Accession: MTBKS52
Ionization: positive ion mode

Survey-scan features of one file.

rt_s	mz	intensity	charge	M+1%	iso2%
1070	102.510	4.9e1	-	-	-
1070	215.885	2.8e1	-	-	-
1070	286.883	7.7e1	-	-	-
1070	165.986	7.1e1	-	-	-
1070	158.001	6.4e1	-	-	-
1070	178.988	2.9e1	-	-	-
1070	127.968	1.6e1	-	-	-
1071	183.963	4.5e1	-	-	-
1071	423.763	1.8e1	-	-	-
1072	272.869	2.9e1	-	-	-
1072	391.766	2.1e1	-	-	-
1073	341.798	8.2e1	-	-	-
1073	458.710	3.7e1	-	-	-
1073	546.607	2.3e1	-	-	-
1073	211.890	1.4e1	-	-	-
1073	254.900	6.9e1	-	-	-
1073	239.881	6.9e1	-	-	-
1073	396.712	5.9e1	-	-	-
1073	353.813	5.6e1	-	-	-
1073	354.817	5.5e1	-	-	-
1073	425.736	4.2e1	-	-	-
1073	342.795	3.6e1	-	-	-
1073	214.886	3.1e1	-	-	-
1073	429.708	2.6e1	-	-	-
1074	131.933	6.6e1	-	-	-
1074	156.973	4.0e1	-	-	-
1074	172.956	5.9e1	-	-	-
1075	149.956	4.8e1	-	-	-
1075	358.787	4.4e1	-	-	-
1075	230.877	2.4e1	-	-	-
1075	163.994	1.7e1	-	-	-
1075	270.874	4.5e1	-	-	-
1075	140.961	3.4e1	-	-	-
1075	163.989	1.8e1	-	-	-
1076	303.873	7.4e1	-	-	-
1076	158.005	4.5e1	-	-	-
1076	420.762	3.9e1	-	-	-
1076	102.018	2.5e1	-	-	-
1076	143.043	2.0e1	-	-	-
1076	109.023	1.7e1	-	-	-
1076	108.972	1.5e1	-	-	-
1076	303.870	7.9e1	-	-	-
1076	169.975	5.8e1	-	-	-
1076	156.969	5.0e1	-	-	-
1076	275.882	4.2e1	-	-	-
1076	110.523	3.6e1	-	-	-
1076	304.873	3.5e1	-	-	-
1077	453.753	6.5e1	-	-	-
1077	200.992	1.9e1	-	-	-
1077	512.799	1.7e1	-	-	-
1077	159.967	6.5e1	-	-	-
1077	246.858	5.7e1	-	-	-
1077	408.762	4.8e1	-	-	-
1077	287.872	4.2e1	-	-	-
1078	171.993	6.4e1	-	-	-
1078	146.978	2.3e1	-	-	-
1078	147.969	6.3e1	-	-	-
1078	112.961	6.2e1	-	-	-
1078	144.985	3.4e1	-	-	-
1079	193.921	5.5e1	-	-	-
1079	256.877	1.7e1	-	-	-
1079	146.982	1.6e1	-	-	-
1079	334.858	5.5e1	-	-	-
1079	127.460	1.5e1	-	-	-
1079	187.960	1.5e1	-	-	-
1080	149.953	3.4e1	-	-	-
1080	133.971	1.6e1	-	-	-
1080	210.921	3.4e1	-	-	-
1080	236.933	2.2e1	-	-	-
1080	109.025	2.0e1	-	-	-
1080	336.852	1.5e1	-	-	-
1081	500.727	1.7e1	-	-	-
1082	143.960	3.3e1	-	-	-
1082	125.471	1.7e1	-	-	-
1082	125.973	1.6e1	-	-	-
1082	165.444	3.5e1	-	-	-
1082	185.913	1.9e1	-	-	-
1083	156.967	3.2e1	-	-	-
1083	112.018	2.9e1	-	-	-
1083	136.465	1.5e1	-	-	-
1083	414.719	4.7e1	-	-	-
1083	169.978	3.8e1	-	-	-
1083	185.961	2.9e1	-	-	-
1083	386.805	2.5e1	-	-	-
1083	412.740	1.5e1	-	-	-
1083	249.380	1.4e1	-	-	-
1084	293.834	3.7e1	-	-	-
1084	236.928	1.6e1	-	-	-
1084	225.890	1.5e1	-	-	-
1084	193.918	7.4e1	-	-	-
1085	144.933	1.5e1	-	-	-
1085	144.985	2.1e1	-	-	-
1086	165.447	3.9e1	-	-	-
1086	112.021	2.2e1	-	-	-
1087	149.956	2.5e1	-	-	-
1087	338.829	4.3e1	-	-	-
1088	338.824	3.4e1	-	-	-
1089	408.764	3.6e1	-	-	-
1089	318.780	2.0e1	-	-	-
1090	142.963	7.5e1	-	-	-
